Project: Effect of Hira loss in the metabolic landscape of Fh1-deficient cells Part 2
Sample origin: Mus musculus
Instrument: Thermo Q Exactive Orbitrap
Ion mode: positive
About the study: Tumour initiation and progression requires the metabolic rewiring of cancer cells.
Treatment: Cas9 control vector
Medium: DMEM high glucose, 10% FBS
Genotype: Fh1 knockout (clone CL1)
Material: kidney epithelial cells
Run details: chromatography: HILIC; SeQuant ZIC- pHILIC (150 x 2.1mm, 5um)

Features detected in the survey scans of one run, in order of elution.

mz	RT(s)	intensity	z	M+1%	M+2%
739.506	75	5.0e5	-	-	-
820.583	75	4.7e5	-	-	-
840.609	75	4.4e5	-	-	-
821.586	75	4.3e5	-	-	-
84.619	75	4.2e5	-	-	-
542.336	75	3.6e5	3	109	-
84.061	75	2.9e5	-	-	-
689.559	77	1.2e6	-	-	-
647.410	77	6.3e5	-	-	-
565.375	77	6.0e5	-	-	-
799.639	77	5.7e5	-	-	-
688.527	77	5.3e5	-	-	-
71.086	77	5.3e5	-	-	-
623.416	77	4.8e5	-	-	-
771.991	77	4.0e5	-	-	-
482.406	77	3.9e5	-	-	-
804.488	77	3.8e5	-	-	-
438.379	77	3.3e5	-	-	-
526.432	77	3.2e5	-	-	-
78.280	77	2.8e5	-	-	-
330.246	78	8.6e5	-	-	-
419.373	78	8.5e5	-	-	-
816.590	78	8.0e5	1	75	-
862.631	78	7.9e5	-	-	-
692.522	78	7.0e5	-	-	-
726.506	78	5.2e5	-	-	-
438.343	78	5.1e5	-	-	-
613.359	78	4.9e5	-	-	-
425.363	78	4.7e5	-	-	-
413.324	78	4.4e5	-	-	-
432.369	78	4.0e5	-	-	-
527.661	78	4.0e5	-	-	-
825.618	78	3.7e5	-	-	-
743.498	78	3.6e5	-	-	-
847.081	78	3.5e5	-	-	-
784.617	78	3.1e5	-	-	-
79.841	78	2.5e5	-	-	-
691.546	79	1.2e6	-	-	-
502.374	79	1.1e6	-	-	-
421.260	79	1.0e6	-	-	-
690.507	79	6.7e5	-	-	-
394.317	79	6.1e5	-	-	-
782.473	79	5.6e5	-	-	-
465.286	79	5.2e5	-	-	-
370.295	79	5.0e5	-	-	-
733.587	79	4.9e5	-	-	-
422.384	79	4.8e5	-	-	-
350.290	79	4.7e5	-	-	-
440.282	79	4.6e5	-	-	-
591.346	79	4.4e5	-	-	-
650.439	79	4.2e5	-	-	-
376.191	79	3.6e5	-	-	-
328.212	80	9.9e5	-	-	-
98.984	80	9.1e5	-	-	-
406.353	80	9.0e5	-	-	-
267.172	80	8.9e5	-	-	-
363.311	80	8.9e5	-	-	-
443.273	80	8.1e5	-	-	-
277.180	80	7.5e5	-	-	-
717.438	80	6.8e5	-	-	-
526.293	80	6.5e5	-	-	-
696.438	80	6.0e5	-	-	-
343.169	80	5.8e5	-	-	-
260.167	80	5.7e5	-	-	-
205.086	80	5.6e5	-	-	-
792.554	80	5.1e5	-	-	-
163.111	80	5.1e5	-	-	-
392.186	80	4.4e5	-	-	-
790.539	80	4.4e5	-	-	-
370.331	80	3.8e5	-	-	-
379.248	82	1.1e6	-	-	-
474.292	82	9.6e5	-	-	-
310.223	82	7.4e5	-	-	-
730.573	82	6.7e5	-	-	-
394.353	82	5.5e5	-	-	-
227.200	82	5.3e5	-	-	-
312.217	82	3.2e5	-	-	-
293.196	83	1.1e6	-	-	-
377.233	83	1.0e6	-	-	-
392.345	83	9.1e5	-	-	-
277.128	83	6.8e5	-	-	-
652.412	83	6.1e5	-	-	-
232.137	83	5.3e5	-	-	-
413.254	83	5.3e5	-	-	-
243.183	83	5.0e5	-	-	-
249.185	83	4.7e5	-	-	-
264.144	83	4.4e5	-	-	-
195.138	83	4.2e5	-	-	-
446.275	83	3.6e5	-	-	-
868.510	83	3.0e5	-	-	-
273.185	84	9.4e5	-	-	-
107.049	84	8.8e5	-	-	-
288.253	84	8.7e5	-	-	-
466.329	84	7.4e5	-	-	-
824.485	84	6.1e5	-	-	-
563.347	84	6.0e5	-	-	-
370.259	84	5.5e5	-	-	-
249.206	84	5.4e5	-	-	-
250.165	84	4.9e5	-	-	-
437.403	84	4.8e5	-	-	-
525.307	84	4.4e5	-	-	-
430.265	84	4.4e5	-	-	-
550.387	84	4.3e5	-	-	-
464.314	84	4.0e5	-	-	-
221.096	84	3.5e5	-	-	-
459.267	84	3.2e5	-	-	-
209.096	84	3.1e5	-	-	-
481.280	84	2.6e5	-	-	-
599.319	84	2.5e5	-	-	-
252.181	86	1.1e6	-	-	-
309.227	86	1.1e6	-	-	-
608.386	86	1.1e6	-	-	-
235.190	86	9.0e5	-	-	-
480.345	86	8.4e5	-	-	-
419.240	86	7.9e5	-	-	-
359.149	86	6.6e5	-	-	-
249.170	86	6.4e5	-	-	-
247.155	86	6.1e5	-	-	-
546.356	86	5.8e5	-	-	-
326.254	86	4.7e5	-	-	-
421.761	86	4.6e5	-	-	-
474.793	86	4.5e5	-	-	-
221.138	86	4.4e5	-	-	-
570.356	86	4.4e5	-	-	-
430.280	86	4.2e5	-	-	-
618.333	86	3.6e5	-	-	-
308.207	86	3.0e5	-	-	-
662.359	86	2.6e5	-	-	-
158.154	86	2.5e5	-	-	-
227.164	86	2.5e5	-	-	-
452.278	87	9.2e5	2	41	-
438.298	87	9.2e5	-	-	-
544.339	87	8.4e5	-	-	-
480.309	87	7.1e5	-	-	-
105.034	87	6.3e5	-	-	-
508.376	87	6.3e5	-	-	-
118.065	87	5.9e5	-	-	-
345.185	87	5.0e5	-	-	-
541.334	87	4.6e5	-	-	-
225.149	87	4.4e5	-	-	-
167.107	87	4.4e5	-	-	-
500.278	87	4.3e5	-	-	-
268.212	87	3.6e5	-	-	-
217.107	87	3.4e5	-	-	-
205.143	87	3.3e5	-	-	-
231.159	87	2.9e5	-	-	-
213.149	87	2.6e5	-	-	-
315.174	88	1.2e6	1	29	-
440.314	88	8.0e5	-	-	-
149.060	88	5.8e5	-	-	-
482.325	88	5.3e5	-	-	-
500.322	88	5.2e5	-	-	-
187.097	88	4.9e5	-	-	-
574.307	88	4.8e5	-	-	-
131.107	88	4.3e5	-	-	-
115.075	88	4.1e5	-	-	-
169.122	88	3.5e5	-	-	-
284.170	88	3.3e5	-	-	-
434.339	88	2.7e5	-	-	-
237.170	89	8.9e5	-	-	-
226.180	89	6.6e5	-	-	-
208.154	89	6.6e5	-	-	-
153.091	89	6.4e5	-	-	-
244.191	89	6.1e5	-	-	-
371.327	89	5.1e5	-	-	-
211.133	89	4.1e5	-	-	-
171.102	89	3.5e5	-	-	-
556.397	89	3.0e5	-	-	-
508.340	89	2.7e5	-	-	-
234.134	89	2.6e5	-	-	-
341.179	89	2.3e5	-	-	-
245.186	91	8.8e5	-	-	-
468.309	91	8.3e5	-	-	-
145.134	91	8.1e5	-	-	-
175.133	91	5.7e5	-	-	-
230.248	91	5.4e5	-	-	-
311.179	91	5.2e5	-	-	-
196.154	91	5.0e5	-	-	-
348.311	91	4.9e5	-	-	-
534.312	91	4.0e5	-	-	-
109.101	91	3.4e5	-	-	-
411.222	91	3.3e5	-	-	-
288.290	91	3.2e5	-	-	-
371.228	91	2.9e5	-	-	-
173.117	91	2.8e5	-	-	-
223.154	92	1.1e6	-	-	-
183.102	92	1.0e6	-	-	-
367.196	92	7.4e5	-	-	-
327.201	92	7.1e5	-	-	-
158.118	92	5.4e5	-	-	-
180.102	92	5.4e5	-	-	-
318.300	92	5.2e5	-	-	-
313.176	92	5.1e5	-	-	-
486.255	92	4.8e5	-	-	-
530.281	92	4.6e5	-	-	-
135.102	92	3.9e5	-	-	-
504.265	92	3.0e5	-	-	-
155.107	92	2.9e5	-	-	-
107.086	92	2.8e5	-	-	-
172.133	92	2.5e5	-	-	-
